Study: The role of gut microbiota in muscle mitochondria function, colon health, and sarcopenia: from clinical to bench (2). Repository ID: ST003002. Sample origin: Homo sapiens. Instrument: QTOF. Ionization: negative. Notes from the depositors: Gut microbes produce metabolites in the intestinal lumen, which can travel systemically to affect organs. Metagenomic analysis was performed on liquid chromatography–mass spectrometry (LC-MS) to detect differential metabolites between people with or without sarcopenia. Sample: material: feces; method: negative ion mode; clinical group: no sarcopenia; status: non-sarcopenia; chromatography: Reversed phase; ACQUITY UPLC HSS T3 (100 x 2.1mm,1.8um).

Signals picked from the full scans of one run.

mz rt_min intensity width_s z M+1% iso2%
434.946 0.78 1.5e3 2 - - -
336.970 0.78 1.5e3 2 - - -
300.049 0.79 1.4e3 2 - - -
152.083 0.81 9.2e4 2 1 5 -
110.073 0.81 3.8e4 2 1 5 -
244.166 0.81 2.7e3 3 - - -
180.078 0.81 2.3e3 3 - - -
81.047 0.81 1.8e3 2 - - -
227.114 0.81 1.6e3 2 - - -
202.072 0.82 9.6e4 2 1 7 -
116.072 0.82 1.4e4 3 1 4 -
159.078 0.82 9.3e3 2 1 6 -
114.056 0.82 4.7e3 3 - - -
173.094 0.82 4.1e3 2 - - -
119.035 0.82 2.2e3 6 - - -
338.171 0.82 1.8e3 2 - - -
132.067 0.82 1.6e3 5 - - -
423.161 0.82 1.5e3 2 - - -
223.109 0.82 1.4e3 2 - - -
146.046 0.83 1.2e4 2 - - -
203.104 0.83 4.8e3 3 - - -
110.958 0.83 3.9e3 3 - - -
217.119 0.83 2.6e3 2 - - -
132.031 0.83 2.3e3 2 - - -
290.088 0.83 2.1e3 4 1 15 -
124.008 0.83 2.0e3 3 - - -
189.035 0.83 1.9e3 2 - - -
260.078 0.83 1.8e3 3 - - -
172.062 0.83 1.5e3 3 - - -
158.046 0.83 1.4e3 3 - - -
174.041 0.83 1.3e4 2 1 8 -
128.036 0.83 4.7e3 3 - - -
115.004 0.83 4.0e3 3 - - -
231.099 0.83 3.4e3 2 - - -
130.051 0.83 3.3e3 3 - - -
187.108 0.83 3.1e3 3 - - -
317.081 0.83 3.1e3 2 - - -
245.114 0.83 2.7e3 3 - - -
193.035 0.83 2.4e3 2 - - -
662.101 0.83 2.0e3 2 1 22 -
161.045 0.83 1.9e3 5 - - -
540.052 0.83 1.5e3 3 - - -
105.020 0.83 1.5e3 3 - - -
221.067 0.83 1.3e3 3 - - -
133.015 0.84 7.6e3 3 - - -
193.072 0.84 2.1e3 3 - - -
85.030 0.84 1.7e3 4 - - -
177.040 0.84 1.6e3 3 - - -
163.061 0.84 1.6e3 3 - - -
246.109 0.84 1.5e3 3 - - -
87.009 0.84 1.4e3 3 - - -
78.960 0.85 4.2e4 17 - - -
252.073 0.85 7.1e3 2 - - -
166.018 0.85 5.6e3 4 - - -
147.030 0.85 4.9e3 2 - - -
173.057 0.85 3.9e3 3 - - -
184.072 0.85 3.2e3 2 - - -
204.087 0.85 3.2e3 2 - - -
110.985 0.85 2.9e3 3 - - -
80.966 0.85 2.4e3 3 - - -
195.974 0.85 2.1e3 2 - - -
435.127 0.85 2.0e3 2 - - -
140.083 0.85 1.8e3 2 - - -
495.182 0.85 1.5e3 2 - - -
129.020 0.85 1.5e3 2 - - -
188.056 0.86 4.6e3 3 - - -
111.020 0.87 2.1e3 6 - - -
166.098 0.87 1.4e3 4 - - -
135.031 0.88 2.5e3 5 - - -
201.025 0.88 1.2e4 2 1 18 12
343.037 0.88 3.0e3 2 1 37 -
217.003 0.89 5.9e3 3 - - -
180.034 0.89 1.6e3 3 - - -
178.959 0.89 1.4e3 4 - - -
151.026 0.90 2.7e3 7 - - -
146.966 0.92 1.9e3 6 - - -
61.989 0.92 1.9e3 8 - - -
338.171 0.95 3.2e3 3 1 15 -
96.969 0.98 2.0e4 9 - - -
249.978 0.98 1.6e3 12 - - -
189.957 0.99 1.5e3 13 - - -
152.083 1.00 8.2e3 3 1 9 -
110.073 1.00 3.9e3 3 - - -
203.104 1.08 1.3e3 3 - - -
197.808 1.09 5.9e3 2 - - -
195.811 1.09 5.4e3 2 - - -
166.098 1.09 4.5e3 2 - - -
160.842 1.09 3.9e3 2 - - -
162.839 1.09 3.8e3 2 - - -
199.805 1.09 2.6e3 2 - - -
141.868 1.09 1.4e3 4 - - -
187.108 1.10 2.0e3 4 - - -
96.961 1.12 5.4e4 6 - - -
79.958 1.12 3.5e3 182 - - -
217.119 1.12 2.1e3 3 - - -
462.145 1.12 2.1e3 2 - - -
148.043 1.12 1.8e3 2 - - -
204.087 1.12 1.7e3 2 - - -
135.031 1.13 2.0e4 2 1 5 -
252.074 1.13 9.1e3 2 1 10 -
180.067 1.13 7.7e3 3 1 8 -
188.056 1.13 5.4e3 2 - - -
111.021 1.13 3.8e3 2 - - -
122.025 1.13 3.7e3 2 - - -
78.035 1.13 2.9e3 2 - - -
245.114 1.13 2.9e3 6 - - -
98.957 1.13 1.8e3 191 - - -
134.047 1.13 1.7e3 2 - - -
540.052 1.13 1.5e3 3 - - -
92.026 1.13 1.5e3 2 - - -
435.127 1.13 1.3e3 3 - - -
61.989 1.13 2.5e3 4 - - -
108.021 1.13 2.2e3 3 - - -
113.025 1.13 1.3e3 3 - - -
151.027 1.14 3.7e4 3 1 4 -
243.062 1.14 2.8e3 2 - - -
306.058 1.14 2.5e3 2 - - -
279.038 1.15 2.0e3 3 - - -
155.046 1.15 2.0e3 3 - - -
157.061 1.16 2.7e3 3 - - -
168.047 1.18 2.4e3 3 - - -
161.045 1.18 1.5e4 3 - - -
131.035 1.19 2.6e3 4 - - -
175.025 1.20 3.8e4 4 1 4 1
130.088 1.20 2.3e4 3 1 6 -
157.014 1.20 1.6e4 3 1 6 -
87.046 1.20 3.9e3 3 - - -
102.028 1.23 3.4e3 4 - - -
121.045 1.24 4.6e4 4 1 4 -
77.055 1.24 8.4e3 4 1 5 -
283.883 1.24 2.7e3 4 - - -
247.906 1.24 2.1e3 5 - - -
117.020 1.25 3.6e3 5 - - -
245.909 1.25 3.3e3 5 - - -
281.886 1.25 2.6e3 4 - - -
101.025 1.28 1.3e3 5 - - -
161.045 1.28 2.1e4 4 1 5 -
99.045 1.28 2.6e3 4 - - -
249.934 1.29 3.0e3 4 - - -
254.070 1.29 3.0e3 3 - - -
285.910 1.29 1.6e3 4 - - -
267.073 1.30 1.6e4 4 1 10 2
135.031 1.30 1.4e3 4 - - -
282.084 1.33 1.8e3 4 - - -
202.072 1.47 2.3e3 7 - - -
495.168 1.49 1.6e3 5 1 20 -
211.072 1.57 1.9e3 6 - - -
283.068 1.58 1.4e3 5 - - -
201.124 1.71 1.6e3 6 - - -
87.045 1.72 3.3e3 5 - - -
131.035 1.73 5.7e3 5 - - -
117.056 1.75 3.4e3 4 - - -
217.119 1.75 1.9e3 6 - - -
611.135 1.77 2.5e3 4 1 22 -
164.072 1.82 3.6e4 3 1 7 -
147.046 1.82 1.9e3 4 - - -
258.145 1.82 1.8e3 6 1 16 -
572.114 1.84 1.5e3 3 - - -
165.042 1.86 2.0e3 4 - - -
187.108 1.87 2.3e3 5 - - -
231.135 1.89 1.9e3 4 - - -
325.035 1.89 1.3e3 4 - - -
201.124 1.90 3.4e3 4 - - -
259.130 1.90 1.4e3 5 - - -
595.140 1.93 1.4e3 3 - - -
249.978 1.96 1.8e3 78 - - -
357.076 1.97 8.9e3 12 - - -
229.155 2.01 1.4e3 4 - - -
358.078 2.01 1.3e3 12 - - -
225.088 2.02 1.4e3 4 - - -
87.046 2.03 6.6e3 4 - - -
158.082 2.03 1.6e3 3 - - -
255.899 2.03 1.3e3 4 - - -
131.035 2.04 1.2e4 4 1 5 -
259.130 2.05 2.7e3 4 1 13 -
218.103 2.06 1.6e4 3 1 8 -
395.134 2.11 1.9e3 4 1 21 -
143.865 2.16 2.3e3 165 - - -
229.155 2.19 6.4e3 4 1 11 -
141.868 2.21 3.6e3 164 - - -
393.118 2.22 1.6e3 6 - - -
253.119 2.23 3.5e3 3 - - -
160.041 2.27 1.0e4 3 1 10 -
206.046 2.27 7.0e3 3 1 11 -
178.051 2.27 2.1e3 3 - - -
162.056 2.27 1.4e3 3 - - -
184.062 2.32 1.4e3 3 - - -
208.114 2.36 5.3e3 4 1 11 -
216.124 2.36 2.5e3 3 - - -
203.083 2.39 5.4e3 3 1 13 -
229.156 2.41 3.5e3 4 - - -
145.051 2.41 1.7e3 3 - - -
198.033 2.44 3.7e3 3 - - -
343.116 2.48 1.8e3 3 - - -
144.045 2.54 1.3e3 4 - - -
129.056 2.58 1.7e3 6 - - -
397.149 2.59 2.9e3 3 1 22 -
243.171 2.63 2.0e3 4 - - -
157.087 2.70 7.8e3 2 1 7 -
167.071 2.70 1.6e3 3 - - -
243.171 2.77 3.3e3 3 1 12 -
137.061 2.79 4.6e3 3 - - -
181.050 2.80 3.8e3 3 1 10 -
243.171 2.85 3.2e3 4 1 13 -
472.244 2.88 6.0e3 4 1 22 -
535.239 2.89 1.4e3 3 1 31 -
215.083 2.94 2.4e3 3 1 14 -
206.046 2.96 3.6e3 3 - - -
243.171 3.00 5.7e3 3 1 12 -
395.134 3.03 1.4e3 6 1 25 -
183.083 3.04 7.9e4 3 1 6 1
139.092 3.04 5.5e3 3 1 9 -
343.923 3.04 2.6e3 3 - - -
345.920 3.04 2.6e3 3 - - -
182.076 3.04 2.0e3 3 - - -
229.098 3.08 9.2e3 3 1 13 -
87.046 3.09 6.8e4 3 1 3 -
273.124 3.09 4.1e3 3 1 17 -
159.066 3.09 2.4e3 3 - - -
229.098 3.17 2.4e3 3 - - -
323.125 3.22 2.9e3 3 1 15 -
285.171 3.24 5.3e4 2 1 11 1
321.147 3.24 8.4e3 2 1 13 27
348.166 3.24 4.5e3 3 1 17 -
61.989 3.24 3.8e3 4 - - -
410.034 3.24 1.8e3 3 1 25 61
446.011 3.25 3.8e3 3 1 15 89
305.070 3.27 3.4e4 3 1 10 4
227.129 3.29 3.7e3 3 - - -
377.134 3.38 3.1e3 3 1 21 -
277.155 3.38 2.3e3 4 1 18 -
164.836 3.46 1.6e3 206 - - -
206.082 3.48 4.4e3 4 1 13 -
247.118 3.49 2.6e3 4 - - -
190.051 3.53 5.0e4 3 1 6 -
146.062 3.53 1.9e4 3 1 7 -
243.124 3.53 2.8e3 3 - - -
144.045 3.53 2.3e3 3 - - -
131.038 3.53 1.4e3 3 - - -
225.113 3.56 5.5e3 3 1 10 -
209.046 3.56 1.7e3 11 - - -
119.053 3.61 1.8e3 20 - - -
145.087 3.63 3.2e3 22 - - -
207.066 3.65 2.1e3 3 - - -
243.124 3.66 2.2e3 3 - - -
321.145 3.67 1.8e3 3 - - -
165.056 3.67 1.4e3 3 - - -
227.129 3.70 8.6e3 3 1 11 -
468.245 3.75 1.8e3 3 1 24 -
173.082 3.77 9.8e3 3 1 8 -
311.150 3.77 7.5e3 3 1 12 -
299.197 3.80 1.4e3 3 - - -
305.077 3.82 2.5e3 3 - - -
261.088 3.83 4.7e3 4 1 11 -
245.093 3.83 3.4e3 4 1 16 -
277.083 3.83 1.8e3 4 - - -
283.155 3.85 1.5e3 3 - - -
217.108 3.90 3.5e3 3 - - -
165.056 3.94 5.3e3 3 1 8 -
309.134 3.95 2.0e3 3 - - -
98.067 4.00 8.5e4 3 1 4 -
156.072 4.00 6.5e4 3 1 7 1
112.082 4.00 5.7e3 4 1 8 -
318.910 4.00 2.0e3 4 - - -
316.912 4.00 1.9e3 3 - - -
97.060 4.01 3.0e3 3 - - -
155.065 4.01 2.1e3 3 - - -
329.102 4.03 3.6e3 3 1 20 -
392.098 4.03 2.7e3 3 1 19 -
220.061 4.07 1.2e4 4 1 10 -
423.119 4.07 1.5e3 3 1 28 -
146.062 4.07 1.5e3 4 - - -
186.056 4.07 1.4e3 3 - - -
421.103 4.07 1.3e3 3 1 30 -
204.067 4.08 1.0e5 3 1 8 1
158.061 4.08 8.2e3 3 1 12 -
144.045 4.08 5.7e3 4 1 10 -
328.931 4.08 3.5e3 3 1 12 56
128.051 4.08 2.7e3 3 1 13 -
249.051 4.08 2.1e3 4 - - -
130.066 4.08 1.8e3 3 - - -
116.050 4.08 1.7e3 4 - - -
349.118 4.08 1.6e3 3 - - -
174.056 4.08 1.6e3 4 - - -
125.874 4.08 1.5e3 7 - - -
409.139 4.08 1.3e3 3 1 37 -
592.202 4.10 1.7e3 3 1 34 -
101.061 4.12 3.8e4 3 1 4 -
162.839 4.20 5.3e3 205 - - -
363.181 4.22 1.6e3 3 - - -
160.842 4.26 6.0e3 205 - - -
209.082 4.26 4.5e3 3 1 12 -
207.066 4.26 1.4e3 3 - - -
101.061 4.27 3.3e4 3 1 5 -
165.072 4.32 2.2e4 3 1 9 -
121.082 4.32 1.4e4 3 1 9 -
157.087 4.36 2.2e3 31 - - -
235.000 4.41 2.1e4 3 1 9 8
278.990 4.41 2.1e4 3 1 11 8
174.997 4.41 4.6e3 3 1 10 -
245.139 4.41 3.4e3 3 1 14 -
150.002 4.41 1.8e3 3 - - -
311.961 4.41 1.6e3 3 - - -
187.098 4.42 4.4e4 3 1 6 1
125.097 4.42 3.2e3 3 - - -
209.080 4.42 1.3e3 3 - - -
394.150 4.42 1.8e3 4 1 28 -
295.154 4.42 1.4e3 3 - - -
331.154 4.43 3.1e3 4 1 22 -
235.139 4.48 5.5e3 3 1 16 -
329.102 4.48 1.5e3 3 - - -
121.029 4.50 2.3e3 4 - - -
379.139 4.52 6.8e3 3 1 18 -
209.949 4.53 1.5e3 16 - - -
159.102 4.57 5.3e3 23 1 11 -
389.124 4.57 5.1e3 3 1 22 -
197.808 4.57 1.0e4 141 - - -
195.811 4.58 8.5e3 169 - - -
271.191 4.60 1.8e3 3 - - -
295.886 4.60 1.7e3 4 - - -
297.883 4.60 1.6e3 4 - - -
91.056 4.61 1.1e5 3 1 4 -
135.046 4.61 3.3e3 3 - - -
293.079 4.61 2.3e3 3 - - -
220.022 4.61 1.7e3 3 - - -
317.150 4.62 1.1e4 3 1 15 -
217.048 4.62 1.6e3 4 - - -
501.248 4.62 1.8e3 2 - - -
365.196 4.63 2.5e4 3 1 16 2
428.192 4.63 2.3e4 3 1 16 2
401.173 4.63 9.5e3 3 1 16 23
463.163 4.63 1.6e3 3 1 23 -
245.139 4.64 2.1e3 3 - - -
257.129 4.67 2.4e3 6 1 17 -
389.123 4.68 7.0e3 3 1 19 -
410.209 4.69 1.4e3 3 1 26 -
354.239 4.71 1.4e3 4 - - -
589.303 4.73 1.2e5 4 1 27 8
243.124 4.73 1.2e4 3 1 12 -
687.269 4.73 3.7e3 5 1 36 18
545.312 4.73 1.5e3 4 1 35 -
674.277 4.73 1.3e3 6 1 40 -
652.297 4.74 1.0e4 4 1 27 10
317.150 4.74 7.1e3 3 1 15 -
61.989 4.74 4.9e3 10 - - -
625.278 4.74 2.4e3 5 1 37 40
199.098 4.74 2.2e3 6 - - -
380.146 4.74 1.7e3 3 1 25 -
376.103 4.77 2.2e3 3 - - -
451.291 4.77 1.4e3 3 1 28 -
327.087 4.85 2.6e4 3 1 13 2
376.103 4.86 2.5e3 5 - - -
313.108 4.86 1.5e3 5 1 25 -
363.144 4.86 4.4e3 3 1 21 -
377.123 4.88 4.1e3 5 1 24 -
193.087 4.91 2.5e3 3 - - -
301.144 4.92 1.5e3 3 - - -
219.845 4.99 6.5e3 65 - - -
413.199 5.00 2.3e3 3 1 29 -
201.113 5.03 4.3e3 3 1 9 -
313.108 5.13 2.0e4 3 1 14 -
376.103 5.13 1.9e4 3 1 14 3
349.084 5.13 2.6e3 3 1 19 39
427.100 5.13 1.9e3 3 - - -
437.972 5.13 1.4e3 3 - - -
374.087 5.14 1.8e3 3 1 23 -
305.081 5.15 3.4e4 3 1 7 3
115.077 5.18 5.8e3 3 - - -
395.209 5.19 1.7e3 3 - - -
221.843 5.20 4.1e3 64 - - -
491.284 5.21 1.5e3 9 - - -
217.003 5.23 3.2e3 42 - - -
501.208 5.23 1.8e3 4 1 31 -
199.805 5.26 4.6e3 156 - - -
407.279 5.27 3.0e3 3 1 24 -
188.072 5.29 1.8e3 3 - - -
127.077 5.30 2.1e3 3 - - -
115.077 5.32 1.3e3 4 - - -
307.050 5.33 1.8e3 5 - - -
309.901 5.34 1.8e3 4 - - -
311.899 5.34 1.8e3 5 - - -
149.061 5.35 6.3e5 3 1 7 -
321.110 5.35 4.4e3 3 1 18 -
231.064 5.35 3.7e3 4 1 13 -
234.038 5.35 3.2e3 3 1 11 -
171.103 5.35 2.7e3 42 - - -
207.019 5.35 2.2e3 3 - - -
397.096 5.35 2.0e3 3 - - -
310.024 5.35 1.8e3 4 - - -
315.159 5.36 1.3e3 3 - - -
173.118 5.37 8.1e3 22 - - -
257.819 5.42 5.6e3 65 - - -
259.816 5.45 1.8e3 65 - - -
385.168 5.49 1.4e3 9 - - -
271.061 5.51 2.5e4 3 1 12 2
431.901 5.51 1.5e3 3 - - -
433.898 5.51 1.4e3 3 - - -
174.997 5.52 1.8e3 3 - - -
315.160 5.54 1.4e3 5 - - -
276.160 5.58 2.3e3 3 - - -
